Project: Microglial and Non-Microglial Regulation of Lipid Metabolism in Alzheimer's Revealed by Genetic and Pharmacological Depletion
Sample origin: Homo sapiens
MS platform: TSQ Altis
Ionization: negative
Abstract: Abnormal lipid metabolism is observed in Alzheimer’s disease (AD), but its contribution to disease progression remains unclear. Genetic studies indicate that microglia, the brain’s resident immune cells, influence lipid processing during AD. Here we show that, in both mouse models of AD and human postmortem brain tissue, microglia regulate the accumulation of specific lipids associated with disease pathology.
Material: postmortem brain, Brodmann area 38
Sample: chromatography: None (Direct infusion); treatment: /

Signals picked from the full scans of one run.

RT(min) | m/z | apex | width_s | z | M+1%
0.87 | 657.6 | 5.9e4 | 23 | - | -
0.87 | 873.6 | 5.0e4 | 19 | - | -
0.87 | 900.9 | 4.7e4 | 7 | - | -
0.87 | 919.4 | 4.6e4 | 7 | - | -
0.88 | 715.0 | 9.1e4 | 5 | - | -
0.88 | 760.1 | 8.6e4 | 12 | - | -
0.88 | 871.6 | 7.7e4 | 18 | - | -
0.88 | 718.1 | 7.6e4 | 8 | - | -
0.88 | 882.8 | 6.6e4 | 8 | - | -
0.88 | 857.9 | 6.6e4 | 10 | - | -
0.90 | 995.0 | 5.4e4 | 16 | - | -
0.91 | 720.0 | 6.9e4 | 6 | - | -
0.91 | 905.3 | 6.3e4 | 6 | - | -
0.91 | 641.6 | 5.8e4 | 5 | - | -
0.92 | 935.0 | 5.3e4 | 11 | - | -
0.92 | 997.1 | 4.7e4 | 22 | - | -
0.94 | 758.2 | 1.6e5 | 23 | - | -
0.94 | 903.1 | 5.3e4 | 9 | - | -
0.94 | 966.5 | 3.7e4 | 10 | - | -
